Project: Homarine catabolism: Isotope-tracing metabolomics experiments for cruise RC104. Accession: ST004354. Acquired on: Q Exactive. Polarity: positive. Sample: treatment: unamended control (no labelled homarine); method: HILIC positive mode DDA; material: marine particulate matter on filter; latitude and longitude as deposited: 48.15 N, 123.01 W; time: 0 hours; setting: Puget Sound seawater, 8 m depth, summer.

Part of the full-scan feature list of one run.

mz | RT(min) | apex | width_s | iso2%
127.0172 | 23.11 | 7.6e3 | 8 | -
215.1455 | 23.11 | 7.6e3 | 11 | -
748.8310 | 23.11 | 7.6e3 | 10 | -
234.1335 | 23.11 | 7.1e3 | 15 | -
179.0538 | 23.11 | 6.8e3 | 16 | -
168.0686 | 23.11 | 6.3e3 | 11 | -
156.9824 | 23.13 | 3.5e4 | 10 | -
203.9932 | 23.13 | 2.4e4 | 103 | -
210.0581 | 23.13 | 2.1e4 | 50 | -
368.9574 | 23.13 | 1.4e4 | 52 | -
245.0103 | 23.13 | 8.2e3 | 24 | -
123.0917 | 23.13 | 7.9e3 | 10 | -
123.0564 | 23.13 | 7.3e3 | 12 | -
501.9131 | 23.16 | 2.5e4 | 52 | -
512.8944 | 23.16 | 1.3e4 | 54 | -
243.0162 | 23.16 | 8.3e3 | 18 | -
123.0248 | 23.16 | 7.4e3 | 12 | -
101.0382 | 23.16 | 7.1e3 | 12 | -
241.0097 | 23.16 | 6.6e3 | 15 | -
143.0549 | 23.18 | 3.4e4 | 112 | -
271.0077 | 23.18 | 3.0e4 | 47 | -
496.9169 | 23.18 | 2.6e4 | 91 | -
144.0517 | 23.18 | 2.4e4 | 126 | -
412.9471 | 23.18 | 2.2e4 | 54 | -
123.0151 | 23.18 | 1.2e4 | 99 | -
123.1122 | 23.18 | 1.2e4 | 40 | -
167.0613 | 23.18 | 9.7e3 | 156 | -
157.1334 | 23.18 | 6.8e3 | 8 | -
398.9670 | 23.20 | 1.6e4 | 48 | -
329.9639 | 23.20 | 1.3e4 | 61 | -
123.0655 | 23.20 | 1.3e4 | 24 | -
253.9519 | 23.20 | 1.2e4 | 31 | -
649.8810 | 23.20 | 1.1e4 | 11 | -
115.0592 | 23.20 | 1.1e4 | 40 | -
200.0446 | 23.20 | 9.6e3 | 72 | -
185.0258 | 23.23 | 1.9e4 | 67 | -
106.0379 | 23.23 | 1.5e4 | 29 | -
663.8607 | 23.23 | 1.3e4 | 67 | -
470.9377 | 23.23 | 1.0e4 | 20 | -
98.9890 | 23.23 | 9.9e3 | 48 | -
245.0196 | 23.23 | 9.3e3 | 33 | -
175.9809 | 23.23 | 7.4e3 | 8 | -
163.5244 | 23.23 | 6.7e3 | 13 | -
247.9602 | 23.25 | 3.1e4 | 541 | -
122.6880 | 23.25 | 1.6e4 | 44 | -
647.8830 | 23.25 | 1.5e4 | 49 | -
315.9983 | 23.25 | 1.2e4 | 36 | -
414.9801 | 23.27 | 2.5e4 | 71 | -
140.0148 | 23.27 | 2.4e4 | 85 | -
77.0392 | 23.27 | 1.7e4 | 32 | -
397.9706 | 23.27 | 1.7e4 | 61 | -
165.0508 | 23.27 | 1.5e4 | 49 | -
319.1142 | 23.27 | 1.4e4 | 26 | -
226.0529 | 23.27 | 8.6e3 | 11 | -
270.0108 | 23.29 | 2.2e4 | 52 | -
114.1045 | 23.29 | 1.4e4 | 124 | -
273.9393 | 23.29 | 1.3e4 | 14 | -
312.0160 | 23.29 | 1.2e4 | 45 | -
224.0547 | 23.29 | 1.0e4 | 11 | -
187.1262 | 23.29 | 9.8e3 | 8 | -
144.0428 | 23.29 | 8.8e3 | 12 | -
153.0327 | 23.29 | 7.8e3 | 23 | -
79.0184 | 23.29 | 7.6e3 | 10 | -
301.9516 | 23.32 | 1.9e4 | 46 | -
192.9539 | 23.32 | 1.6e4 | 86 | -
330.9750 | 23.32 | 1.2e4 | 23 | -
74.5311 | 23.32 | 1.2e4 | 23 | -
240.0140 | 23.32 | 1.1e4 | 48 | -
453.9736 | 23.32 | 1.0e4 | 6 | -
648.8839 | 23.32 | 9.9e3 | 34 | -
137.0500 | 23.32 | 9.9e3 | 22 | -
226.0239 | 23.32 | 9.0e3 | 26 | -
102.0665 | 23.32 | 7.5e3 | 12 | -
142.0479 | 23.34 | 2.6e4 | 95 | -
186.0358 | 23.34 | 1.9e4 | 62 | -
99.9877 | 23.34 | 1.7e4 | 25 | -
498.9499 | 23.34 | 1.2e4 | 51 | -
183.0348 | 23.34 | 1.2e4 | 41 | -
439.9935 | 23.34 | 1.0e4 | 34 | -
186.0541 | 23.34 | 9.8e3 | 61 | -
763.8080 | 23.34 | 7.0e3 | 19 | -
437.9961 | 23.37 | 2.6e4 | 48 | -
182.0339 | 23.37 | 2.5e4 | 41 | -
242.0194 | 23.37 | 1.4e4 | 98 | -
165.0119 | 23.39 | 1.6e4 | 8 | -
283.9536 | 23.39 | 1.1e4 | 66 | -
233.1224 | 23.39 | 9.2e3 | 23 | -
279.1587 | 23.39 | 8.8e3 | 11 | -
80.9803 | 23.39 | 8.6e3 | 11 | -
524.8961 | 23.39 | 8.4e3 | 17 | -
141.0224 | 23.39 | 7.2e3 | 14 | -
224.0364 | 23.41 | 2.3e4 | 39 | -
542.9395 | 23.41 | 1.7e4 | 40 | -
285.9882 | 23.41 | 7.3e3 | 23 | -
140.0816 | 23.41 | 6.9e3 | 11 | -
286.9852 | 23.43 | 1.4e4 | 89 | -
254.9986 | 23.43 | 1.4e4 | 15 | -
71.0691 | 23.43 | 1.4e4 | 106 | -
257.9619 | 23.43 | 1.3e4 | 48 | -
503.9107 | 23.43 | 1.2e4 | 98 | -
133.9665 | 23.43 | 9.9e3 | 32 | -
434.9290 | 23.43 | 8.0e3 | 25 | -
88.0224 | 23.43 | 7.9e3 | 17 | -
186.9608 | 23.46 | 1.7e4 | 45 | -
123.3942 | 23.46 | 1.6e4 | 42 | -
112.0997 | 23.46 | 1.5e4 | 91 | -
213.2813 | 23.46 | 1.3e4 | 23 | -
201.0204 | 23.46 | 1.2e4 | 58 | -
127.0172 | 23.46 | 1.1e4 | 25 | -
117.0511 | 23.46 | 8.1e3 | 37 | -
130.1590 | 23.46 | 7.8e3 | 15 | -
91.0547 | 23.48 | 7.5e3 | 12 | -
290.9974 | 23.48 | 6.5e3 | 8 | -
497.9179 | 23.50 | 1.4e4 | 20 | -
287.9509 | 23.50 | 9.1e3 | 18 | -
157.0305 | 23.50 | 7.8e3 | 17 | -
136.0618 | 23.50 | 7.2e3 | 25 | -
247.9829 | 23.52 | 3.3e4 | 119 | -
256.9754 | 23.52 | 1.3e4 | 57 | -
222.0238 | 23.52 | 9.5e3 | 11 | -
123.0917 | 23.52 | 8.2e3 | 11 | -
184.0749 | 23.55 | 2.7e4 | 87 | -
111.5410 | 23.55 | 1.5e4 | 32 | -
230.0843 | 23.55 | 1.4e4 | 67 | -
242.9955 | 23.55 | 1.3e4 | 83 | -
174.9930 | 23.55 | 1.2e4 | 46 | -
225.9839 | 23.55 | 1.1e4 | 7 | -
187.1262 | 23.55 | 7.4e3 | 14 | -
224.0547 | 23.55 | 7.2e3 | 7 | -
236.0737 | 23.57 | 3.5e4 | 37 | -
184.0372 | 23.57 | 1.2e4 | 14 | -
273.9395 | 23.57 | 8.6e3 | 15 | -
184.0316 | 23.57 | 8.5e3 | 11 | -
418.9517 | 23.57 | 7.0e3 | 11 | -
104.0494 | 23.59 | 1.6e4 | 23 | -
512.8946 | 23.59 | 1.4e4 | 18 | -
159.9746 | 23.59 | 1.1e4 | 63 | -
185.0574 | 23.61 | 1.3e4 | 53 | -
98.0604 | 23.61 | 9.1e3 | 7 | -
223.0208 | 23.61 | 7.3e3 | 20 | -
159.0302 | 23.64 | 3.3e4 | 33 | -
88.0891 | 23.64 | 1.1e4 | 37 | -
315.9989 | 23.64 | 7.8e3 | 19 | -
74.0329 | 23.64 | 7.4e3 | 15 | -
200.0341 | 23.66 | 1.5e4 | 37 | -
97.0845 | 23.66 | 1.3e4 | 70 | -
279.1589 | 23.66 | 9.5e3 | 16 | -
199.9960 | 23.66 | 9.0e3 | 16 | -
495.8829 | 23.66 | 8.1e3 | 13 | -
426.9481 | 23.66 | 7.4e3 | 16 | -
210.0582 | 23.68 | 2.7e4 | 32 | -
259.0203 | 23.68 | 1.3e4 | 82 | -
413.9482 | 23.68 | 1.0e4 | 13 | -
117.1024 | 23.68 | 8.9e3 | 39 | -
172.1160 | 23.68 | 8.2e3 | 12 | -
145.0188 | 23.68 | 7.7e3 | 13 | -
198.0549 | 23.71 | 1.1e4 | 16 | -
123.0655 | 23.71 | 1.1e4 | 48 | -
102.0553 | 23.71 | 1.0e4 | 27 | -
214.1471 | 23.71 | 9.4e3 | 16 | -
255.9621 | 23.71 | 7.9e3 | 23 | -
68.0501 | 23.71 | 7.6e3 | 27 | -
181.9942 | 23.71 | 7.5e3 | 32 | -
344.9550 | 23.73 | 1.8e4 | 93 | -
300.9652 | 23.73 | 1.4e4 | 102 | -
232.1156 | 23.73 | 1.3e4 | 21 | -
89.0602 | 23.73 | 1.1e4 | 26 | -
248.0504 | 23.73 | 9.1e3 | 13 | -
473.9007 | 23.73 | 8.7e3 | 8 | -
199.9716 | 23.73 | 7.9e3 | 7 | -
103.5510 | 23.75 | 1.2e4 | 42 | -
144.0428 | 23.75 | 9.3e3 | 15 | -
648.8847 | 23.75 | 9.3e3 | 10 | -
88.0235 | 23.75 | 9.2e3 | 21 | -
233.1221 | 23.75 | 7.8e3 | 10 | -
167.0613 | 23.75 | 6.5e3 | 8 | -
92.0373 | 23.77 | 2.6e4 | 9 | -
142.0036 | 23.77 | 2.1e4 | 24 | -
269.9739 | 23.77 | 8.4e3 | 16 | -
202.0047 | 23.77 | 8.2e3 | 11 | -
224.9873 | 23.77 | 7.8e3 | 8 | -
128.9535 | 23.79 | 2.0e4 | 8 | -
105.0449 | 23.79 | 2.0e4 | 12 | -
214.9358 | 23.79 | 1.1e4 | 20 | -
222.0572 | 23.81 | 2.4e4 | 87 | -
161.0406 | 23.81 | 2.3e4 | 26 | -
331.0104 | 23.81 | 1.9e4 | 82 | -
167.0431 | 23.81 | 1.7e4 | 82 | -
148.9433 | 23.81 | 1.2e4 | 77 | -
199.1692 | 23.81 | 1.1e4 | 97 | -
156.9905 | 23.81 | 8.9e3 | 15 | -
198.0094 | 23.83 | 3.3e4 | 13 | -
361.9189 | 23.83 | 1.3e4 | 77 | -
238.0347 | 23.83 | 1.2e4 | 46 | -
74.5312 | 23.83 | 1.1e4 | 13 | -
254.9654 | 23.83 | 8.5e3 | 19 | -
105.0448 | 23.86 | 1.4e4 | 9 | -
115.0949 | 23.86 | 1.2e4 | 94 | -
152.0359 | 23.86 | 7.1e3 | 12 | -
517.8907 | 23.88 | 2.1e4 | 96 | -
118.1228 | 23.88 | 1.3e4 | 33 | -
172.1524 | 23.88 | 1.2e4 | 57 | -
91.0547 | 23.88 | 1.1e4 | 31 | -
148.1120 | 23.88 | 1.1e4 | 30 | -
81.0453 | 23.88 | 7.0e3 | 12 | -
317.9292 | 23.90 | 7.5e3 | 10 | -
159.0302 | 23.92 | 3.6e4 | 10 | -
305.9614 | 23.92 | 1.4e4 | 20 | -
354.9773 | 23.92 | 7.0e3 | 22 | -
83.0177 | 23.95 | 2.1e4 | 94 | -
123.3942 | 23.95 | 1.8e4 | 25 | -
122.6880 | 23.95 | 1.6e4 | 23 | -
174.9931 | 23.95 | 1.3e4 | 29 | -
106.0378 | 23.95 | 9.5e3 | 26 | -
336.1222 | 23.95 | 9.0e3 | 9 | -
291.9815 | 23.95 | 7.9e3 | 14 | -
92.5415 | 23.96 | 1.3e4 | 22 | -
315.0031 | 23.96 | 1.0e4 | 111 | -
136.9964 | 23.96 | 8.9e3 | 15 | -
224.9871 | 23.96 | 8.4e3 | 20 | -
468.9045 | 23.96 | 8.0e3 | 19 | -
123.6690 | 23.96 | 7.1e3 | 13 | -
215.0188 | 23.96 | 6.3e3 | 11 | -
216.0051 | 23.98 | 2.4e4 | 55 | -
75.0941 | 23.98 | 1.4e4 | 9 | -
225.2070 | 23.98 | 1.3e4 | 57 | -
389.9311 | 23.98 | 1.1e4 | 11 | -
253.9521 | 23.98 | 1.0e4 | 38 | -
98.9889 | 23.98 | 9.6e3 | 41 | -
88.0892 | 23.98 | 9.1e3 | 9 | -
519.8880 | 23.98 | 9.0e3 | 20 | -
233.1197 | 23.98 | 6.8e3 | 7 | -
161.0131 | 24.01 | 1.0e4 | 9 | -
127.0172 | 24.01 | 8.6e3 | 10 | -
199.9959 | 24.01 | 7.8e3 | 21 | -
166.0733 | 24.02 | 1.1e4 | 15 | -
134.9634 | 24.05 | 1.8e4 | 31 | -
663.8605 | 24.05 | 9.6e3 | 14 | -
200.0446 | 24.05 | 9.1e3 | 21 | -
105.0661 | 24.05 | 6.6e3 | 13 | -
123.0317 | 24.07 | 3.2e4 | 11 | -
145.9342 | 24.07 | 2.9e4 | 119 | -
289.9839 | 24.07 | 2.7e4 | 40 | -
74.5311 | 24.07 | 1.2e4 | 18 | -
155.0664 | 24.07 | 1.0e4 | 23 | -
290.0007 | 24.07 | 9.4e3 | 11 | -
285.9740 | 24.07 | 8.9e3 | 9 | -
145.0187 | 24.07 | 8.2e3 | 6 | -
72.0450 | 24.07 | 8.1e3 | 15 | -
345.9414 | 24.09 | 2.2e4 | 77 | -
233.1222 | 24.09 | 1.5e4 | 29 | -
191.9570 | 24.09 | 1.4e4 | 93 | -
123.3941 | 24.09 | 1.4e4 | 30 | -
97.0845 | 24.09 | 1.3e4 | 17 | -
256.9754 | 24.09 | 1.3e4 | 11 | -
135.1015 | 24.09 | 1.2e4 | 71 | -
110.0603 | 24.09 | 1.1e4 | 20 | -
60.0645 | 24.09 | 9.1e3 | 18 | -
145.0276 | 24.11 | 3.2e4 | 94 | -
134.0124 | 24.11 | 2.8e4 | 59 | -
307.9560 | 24.11 | 1.8e4 | 52 | -
178.0139 | 24.11 | 1.1e4 | 74 | -
185.0574 | 24.11 | 1.0e4 | 26 | -
518.8919 | 24.11 | 9.4e3 | 13 | -
175.9899 | 24.14 | 1.8e4 | 40 | -
126.0349 | 24.14 | 1.6e4 | 91 | -
202.0047 | 24.14 | 9.5e3 | 25 | -
109.1014 | 24.14 | 8.9e3 | 20 | -
143.0814 | 24.14 | 8.5e3 | 13 | -
390.9391 | 24.14 | 7.9e3 | 11 | -
327.9433 | 24.14 | 7.7e3 | 11 | -
157.0306 | 24.16 | 8.2e3 | 16 | -
77.0392 | 24.17 | 3.5e4 | 37 | -
178.0228 | 24.17 | 1.6e4 | 56 | -
133.0971 | 24.17 | 1.4e4 | 27 | -
177.0261 | 24.17 | 1.3e4 | 45 | -
133.9666 | 24.17 | 1.3e4 | 48 | -
136.0454 | 24.17 | 9.4e3 | 35 | -
100.0321 | 24.17 | 9.3e3 | 15 | -
214.2543 | 24.17 | 6.9e3 | 11 | -
165.0638 | 24.20 | 3.3e4 | 27 | -
99.9709 | 24.20 | 3.2e4 | 86 | -
105.0449 | 24.20 | 2.6e4 | 17 | -
523.8952 | 24.20 | 1.3e4 | 34 | -
218.0025 | 24.20 | 1.3e4 | 36 | -
138.0661 | 24.20 | 1.2e4 | 39 | -
136.9964 | 24.20 | 1.1e4 | 14 | -
219.9705 | 24.20 | 8.7e3 | 19 | -
114.9555 | 24.22 | 3.5e4 | 74 | -
183.0782 | 24.22 | 3.1e4 | 30 | -
206.9338 | 24.22 | 2.1e4 | 88 | -
150.9763 | 24.22 | 2.1e4 | 53 | -
257.9619 | 24.22 | 1.7e4 | 26 | -
214.9711 | 24.22 | 1.7e4 | 23 | -
208.9669 | 24.22 | 1.4e4 | 40 | -
329.9637 | 24.22 | 1.4e4 | 15 | -
183.0806 | 24.22 | 1.4e4 | 48 | -
92.0433 | 24.22 | 1.3e4 | 79 | -
198.0117 | 24.22 | 1.3e4 | 7 | -
128.0193 | 24.22 | 1.2e4 | 53 | -
101.0382 | 24.22 | 1.2e4 | 27 | -
473.9011 | 24.22 | 1.2e4 | 11 | -
74.0328 | 24.22 | 1.0e4 | 39 | -
137.0559 | 24.22 | 9.5e3 | 13 | -
273.9394 | 24.22 | 7.8e3 | 30 | -
198.0093 | 24.24 | 2.7e4 | 19 | -
142.0018 | 24.24 | 2.2e4 | 15 | -
188.9232 | 24.24 | 1.5e4 | 15 | -
160.0622 | 24.24 | 1.4e4 | 48 | -
123.0153 | 24.24 | 9.9e3 | 22 | -
512.8943 | 24.24 | 9.5e3 | 21 | -
89.0602 | 24.24 | 9.4e3 | 15 | -
213.2831 | 24.24 | 8.7e3 | 12 | -
153.0093 | 24.24 | 8.1e3 | 21 | -
288.9999 | 24.26 | 2.1e4 | 80 | -
141.0049 | 24.26 | 1.9e4 | 26 | -
248.0504 | 24.26 | 1.6e4 | 23 | -
157.1334 | 24.26 | 1.4e4 | 62 | -
102.0133 | 24.26 | 1.4e4 | 36 | -
96.0240 | 24.26 | 1.3e4 | 38 | -
91.0279 | 24.26 | 1.3e4 | 23 | -
137.0500 | 24.26 | 1.2e4 | 57 | -
117.0511 | 24.26 | 1.2e4 | 60 | -
368.9572 | 24.26 | 1.1e4 | 13 | -
97.0080 | 24.26 | 9.0e3 | 17 | -
196.9606 | 24.26 | 6.4e3 | 7 | -
138.9687 | 24.28 | 1.7e4 | 91 | -
116.9885 | 24.28 | 1.2e4 | 36 | -
101.0217 | 24.28 | 1.1e4 | 22 | -
144.0309 | 24.31 | 2.9e4 | 71 | -
94.5440 | 24.31 | 2.9e4 | 12 | -
105.0448 | 24.31 | 2.9e4 | 6 | -
98.9899 | 24.31 | 1.1e4 | 18 | -
126.0204 | 24.31 | 9.4e3 | 34 | -
287.9509 | 24.31 | 9.4e3 | 35 | -
237.0006 | 24.31 | 8.2e3 | 7 | -
151.0977 | 24.33 | 1.3e4 | 10 | -
186.1851 | 24.33 | 1.3e4 | 22 | -
68.0501 | 24.33 | 1.1e4 | 12 | -
183.0333 | 24.33 | 1.1e4 | 9 | -
214.2545 | 24.33 | 1.1e4 | 7 | -
198.0549 | 24.33 | 8.8e3 | 11 | -
167.0126 | 24.35 | 1.6e4 | 78 | -
132.1019 | 24.35 | 1.3e4 | 45 | -
76.0763 | 24.35 | 1.1e4 | 19 | -
167.0430 | 24.35 | 1.0e4 | 24 | -
125.0821 | 24.35 | 8.4e3 | 10 | -
143.1065 | 24.35 | 7.7e3 | 13 | -
123.0490 | 24.37 | 3.4e4 | 31 | -
125.0709 | 24.37 | 3.4e4 | 52 | -
77.0089 | 24.37 | 1.8e4 | 17 | -
161.0500 | 24.37 | 1.7e4 | 127 | -
190.1072 | 24.37 | 1.4e4 | 12 | -
114.0551 | 24.37 | 1.0e4 | 12 | -
114.0401 | 24.37 | 7.7e3 | 26 | -
156.0766 | 24.37 | 7.7e3 | 11 | -
142.0974 | 24.39 | 3.4e4 | 10 | -
109.0763 | 24.39 | 2.1e4 | 32 | -
100.0873 | 24.39 | 1.8e4 | 12 | -
135.0764 | 24.39 | 1.3e4 | 9 | -
226.0529 | 24.39 | 1.2e4 | 75 | -
279.1587 | 24.39 | 1.1e4 | 26 | -
117.0054 | 24.39 | 1.0e4 | 63 | -
109.1014 | 24.39 | 8.6e3 | 10 | -
213.9391 | 24.39 | 8.4e3 | 16 | -
212.9382 | 24.41 | 2.4e4 | 67 | -
268.9768 | 24.41 | 1.8e4 | 34 | -
228.1050 | 24.41 | 1.4e4 | 56 | -
115.0949 | 24.41 | 1.4e4 | 26 | -
60.0644 | 24.41 | 9.1e3 | 10 | -
123.0656 | 24.41 | 8.8e3 | 18 | -
308.9568 | 24.41 | 7.7e3 | 17 | -
74.9759 | 24.44 | 1.5e4 | 41 | -
96.0448 | 24.44 | 1.4e4 | 45 | -
186.0358 | 24.44 | 9.1e3 | 12 | -
178.1588 | 24.44 | 6.4e3 | 12 | -
239.9638 | 24.45 | 3.5e4 | 34 | -
236.9531 | 24.45 | 2.7e4 | 15 | -
304.9365 | 24.45 | 1.5e4 | 44 | -
69.0454 | 24.45 | 1.4e4 | 23 | -
161.0589 | 24.45 | 1.4e4 | 52 | -
269.9737 | 24.45 | 1.4e4 | 27 | -
115.0504 | 24.45 | 1.3e4 | 27 | -
100.0400 | 24.45 | 1.2e4 | 28 | -
252.9306 | 24.45 | 1.1e4 | 7 | -
304.9220 | 24.45 | 9.9e3 | 8 | -
238.9505 | 24.48 | 1.4e4 | 13 | -
180.9974 | 24.48 | 1.2e4 | 6 | -
389.9054 | 24.48 | 1.2e4 | 13 | -
179.9635 | 24.48 | 7.8e3 | 18 | -
95.0400 | 24.48 | 7.7e3 | 7 | -
267.9761 | 24.50 | 3.4e4 | 34 | -
302.9246 | 24.50 | 2.5e4 | 10 | -
172.9583 | 24.50 | 2.1e4 | 25 | -
311.9658 | 24.50 | 1.6e4 | 58 | -
170.9252 | 24.50 | 1.5e4 | 26 | -
144.0766 | 24.50 | 1.5e4 | 34 | -
345.9153 | 24.50 | 1.1e4 | 17 | -
245.9683 | 24.50 | 1.1e4 | 19 | -
119.9948 | 24.50 | 1.0e4 | 81 | -
